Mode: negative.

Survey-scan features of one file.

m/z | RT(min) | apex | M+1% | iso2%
1090.827 | 16.88 | 6.3e1 | - | -
437.339 | 16.93 | 8.2e2 | 39 | -
697.507 | 16.95 | 1.1e2 | - | -
915.661 | 16.98 | 6.7e1 | - | -
791.481 | 17.00 | 7.4e3 | 43 | 12
745.482 | 17.00 | 4.5e2 | 49 | 17
639.368 | 17.00 | 2.6e2 | - | -
112.986 | 17.00 | 1.5e2 | - | -
613.320 | 17.00 | 9.8e1 | 40 | -
845.414 | 17.00 | 8.6e1 | - | -
783.448 | 17.00 | 8.3e1 | 31 | -
1537.980 | 17.00 | 6.6e1 | - | -
719.427 | 17.01 | 1.4e3 | 44 | 13
679.398 | 17.01 | 1.1e3 | 39 | 13
685.374 | 17.01 | 6.5e2 | 40 | 13
808.478 | 17.01 | 1.7e2 | - | -
781.461 | 17.01 | 1.0e2 | - | -
513.303 | 17.01 | 7.3e1 | - | -
765.435 | 17.01 | 7.0e1 | - | -
653.345 | 17.01 | 7.5e1 | - | -
1107.854 | 17.02 | 1.1e2 | - | -
571.368 | 17.03 | 8.5e1 | - | -
1281.923 | 17.03 | 6.8e1 | 75 | -
1119.855 | 17.04 | 4.6e2 | 77 | 36
965.787 | 17.04 | 2.7e2 | 69 | 34
903.677 | 17.04 | 1.5e2 | - | -
1133.852 | 17.05 | 3.2e2 | 78 | 47
979.771 | 17.05 | 3.0e2 | 75 | 26
887.682 | 17.05 | 2.1e2 | - | -
683.499 | 17.05 | 2.0e2 | 48 | -
915.672 | 17.05 | 1.1e2 | - | -
669.503 | 17.05 | 8.9e1 | 48 | 32
981.791 | 17.05 | 8.0e1 | - | -
873.666 | 17.05 | 7.6e1 | 61 | -
1122.853 | 17.05 | 7.4e1 | - | -
889.678 | 17.05 | 7.2e1 | - | -
952.780 | 17.05 | 6.3e1 | - | -
1089.821 | 17.06 | 1.0e2 | 80 | 64
1049.562 | 17.06 | 7.4e1 | 43 | -
815.589 | 17.06 | 6.5e1 | - | -
466.334 | 17.06 | 1.5e3 | 23 | -
981.571 | 17.06 | 3.8e2 | 69 | 25
585.354 | 17.06 | 1.5e2 | - | -
935.571 | 17.06 | 9.2e1 | 59 | -
565.256 | 17.06 | 9.2e1 | 47 | -
1147.867 | 17.06 | 8.3e1 | - | -
951.767 | 17.07 | 8.2e1 | - | -
909.518 | 17.09 | 1.2e2 | 55 | -
903.678 | 17.09 | 8.7e1 | - | -
479.311 | 17.10 | 8.6e2 | 35 | -
869.483 | 17.10 | 8.8e1 | 53 | -
700.496 | 17.12 | 1.1e2 | - | -
1101.807 | 17.12 | 6.3e1 | - | -
134.893 | 17.13 | 7.3e1 | - | -
698.516 | 17.15 | 1.1e2 | - | -
571.376 | 17.17 | 1.2e2 | - | -
481.327 | 17.17 | 1.6e2 | 34 | -
806.619 | 17.17 | 6.8e1 | - | -
888.695 | 17.18 | 6.7e1 | - | -
573.433 | 17.19 | 6.9e1 | - | -
599.374 | 17.20 | 9.8e1 | 32 | -
698.505 | 17.20 | 9.0e1 | - | -
887.670 | 17.20 | 8.3e1 | - | -
451.349 | 17.21 | 9.5e2 | 37 | 9
1121.851 | 17.21 | 1.5e2 | - | -
805.617 | 17.23 | 9.4e1 | - | -
117.925 | 17.23 | 6.8e1 | - | -
1147.863 | 17.24 | 8.3e1 | - | -
479.336 | 17.26 | 2.6e2 | - | -
480.347 | 17.27 | 1.0e2 | - | -
1090.817 | 17.29 | 7.2e1 | - | -
951.757 | 17.30 | 7.8e1 | - | -
200.858 | 17.31 | 7.3e1 | - | -
1147.845 | 17.31 | 7.2e1 | 90 | -
669.516 | 17.32 | 9.7e2 | 50 | 15
1107.859 | 17.32 | 9.4e1 | - | -
1091.821 | 17.32 | 6.7e1 | - | -
452.338 | 17.34 | 7.5e1 | - | -
527.442 | 17.38 | 1.2e2 | 34 | -
1147.861 | 17.39 | 7.8e1 | - | -
572.433 | 17.40 | 1.4e2 | - | -
951.769 | 17.40 | 8.1e1 | - | -
793.503 | 17.45 | 3.1e2 | 50 | -
134.896 | 17.45 | 8.5e1 | - | -
1090.832 | 17.45 | 7.1e1 | - | -
697.510 | 17.46 | 2.5e2 | 53 | 25
1091.836 | 17.49 | 7.0e1 | - | -
819.518 | 17.50 | 1.6e3 | 48 | 14
747.463 | 17.50 | 3.8e2 | 42 | -
707.433 | 17.50 | 3.3e2 | - | -
713.402 | 17.50 | 2.6e2 | - | -
200.858 | 17.54 | 6.9e1 | - | -
1122.860 | 17.54 | 6.7e1 | - | -
466.350 | 17.55 | 9.4e1 | - | -
1107.849 | 17.57 | 1.0e2 | - | -
465.338 | 17.58 | 1.9e2 | - | -
981.779 | 17.58 | 9.2e1 | - | -
212.837 | 17.61 | 6.5e1 | - | -
114.937 | 17.61 | 2.7e2 | - | -
203.870 | 17.61 | 1.4e2 | - | -
205.870 | 17.61 | 1.3e2 | - | -
214.834 | 17.61 | 8.0e1 | - | -
806.612 | 17.62 | 6.4e1 | 46 | -
691.484 | 17.63 | 6.4e1 | - | -
669.485 | 17.64 | 6.7e2 | 52 | -
967.797 | 17.66 | 7.5e1 | - | -
685.510 | 17.67 | 2.1e2 | 54 | 23
572.427 | 17.68 | 1.2e2 | - | -
885.666 | 17.69 | 1.5e2 | - | -
1105.849 | 17.70 | 2.9e2 | - | -
529.422 | 17.71 | 2.9e2 | 38 | -
885.676 | 17.71 | 1.6e2 | 66 | -
805.613 | 17.71 | 1.0e2 | - | -
952.772 | 17.71 | 7.9e1 | 58 | -
915.646 | 17.72 | 1.8e2 | - | -
1090.833 | 17.72 | 8.7e1 | - | -
684.500 | 17.72 | 6.8e1 | - | -
915.656 | 17.72 | 1.6e2 | - | -
1135.865 | 17.73 | 9.9e1 | - | -
981.777 | 17.73 | 9.8e1 | - | -
1147.852 | 17.73 | 7.3e1 | - | -
669.497 | 17.74 | 1.7e2 | - | -
887.664 | 17.74 | 1.4e2 | 54 | -
1107.850 | 17.74 | 1.1e2 | - | -
917.659 | 17.74 | 8.5e1 | - | -
1122.863 | 17.74 | 7.0e1 | - | -
697.475 | 17.75 | 1.5e3 | 51 | 16
797.401 | 17.76 | 1.5e2 | 70 | -
719.463 | 17.76 | 1.4e2 | 53 | -
613.419 | 17.77 | 1.7e2 | 42 | 16
1121.862 | 17.77 | 1.6e2 | - | -
951.770 | 17.77 | 9.0e1 | - | -
1091.835 | 17.77 | 7.3e1 | - | -
1106.851 | 17.77 | 2.4e2 | - | -
198.923 | 17.82 | 6.8e2 | - | -
465.782 | 17.82 | 3.5e2 | - | -
469.778 | 17.82 | 3.5e2 | - | -
615.694 | 17.82 | 2.4e2 | - | -
734.588 | 17.82 | 1.8e2 | - | -
379.786 | 17.82 | 1.8e2 | - | -
880.524 | 17.82 | 1.7e2 | - | -
663.641 | 17.82 | 1.4e2 | - | -
417.795 | 17.82 | 1.4e2 | - | -
467.782 | 17.82 | 1.2e2 | - | -
463.785 | 17.82 | 1.2e2 | - | -
874.519 | 17.82 | 1.2e2 | - | -
969.442 | 17.82 | 1.1e2 | - | -
760.580 | 17.82 | 1.1e2 | - | -
304.867 | 17.82 | 1.0e2 | - | -
584.698 | 17.82 | 9.4e1 | - | -
190.928 | 17.83 | 6.3e2 | - | -
578.708 | 17.83 | 2.8e2 | - | -
145.933 | 17.83 | 2.1e2 | - | -
533.716 | 17.83 | 1.7e2 | - | -
699.626 | 17.83 | 1.6e2 | - | -
504.717 | 17.83 | 1.5e2 | - | -
845.542 | 17.83 | 1.4e2 | - | -
728.620 | 17.83 | 1.3e2 | - | -
568.702 | 17.83 | 1.3e2 | - | -
802.551 | 17.83 | 1.2e2 | - | -
529.714 | 17.83 | 1.2e2 | - | -
375.794 | 17.83 | 1.2e2 | - | -
847.520 | 17.83 | 1.1e2 | - | -
534.721 | 17.83 | 1.1e2 | - | -
462.790 | 17.83 | 1.0e2 | - | -
146.938 | 17.83 | 3.6e2 | - | -
421.793 | 17.83 | 2.0e2 | - | -
537.711 | 17.83 | 1.6e2 | - | -
461.786 | 17.83 | 1.5e2 | - | -
180.900 | 17.83 | 1.5e2 | - | -
763.570 | 17.83 | 1.4e2 | - | -
683.626 | 17.83 | 1.2e2 | - | -
418.792 | 17.83 | 9.0e1 | - | -
102.948 | 17.84 | 3.2e2 | - | -
262.858 | 17.84 | 2.6e2 | - | -
420.786 | 17.84 | 2.2e2 | - | -
263.865 | 17.84 | 1.7e2 | - | -
218.871 | 17.84 | 1.3e2 | - | -
521.716 | 17.84 | 1.2e2 | - | -
174.878 | 17.84 | 1.1e2 | - | -
230.868 | 17.84 | 7.9e1 | - | -
162.933 | 17.84 | 7.4e1 | - | -
336.851 | 17.84 | 6.7e1 | - | -
173.872 | 17.85 | 1.6e2 | - | -
297.826 | 17.87 | 7.6e1 | - | -
125.874 | 17.88 | 2.0e2 | - | -
127.872 | 17.88 | 1.4e2 | - | -
126.883 | 17.88 | 1.3e2 | - | -
128.881 | 17.88 | 8.8e1 | - | -
163.846 | 17.88 | 6.6e1 | - | -
143.867 | 17.89 | 8.1e1 | - | -
122.896 | 17.90 | 9.3e1 | - | -
116.929 | 17.91 | 1.1e2 | - | -
537.714 | 17.94 | 7.6e1 | - | -
541.703 | 17.94 | 9.3e1 | - | -
615.703 | 17.94 | 8.2e1 | - | -
611.689 | 17.94 | 7.4e1 | - | -
174.878 | 17.95 | 8.8e1 | - | -
654.644 | 17.95 | 8.7e1 | - | -
262.858 | 17.96 | 1.5e2 | - | -
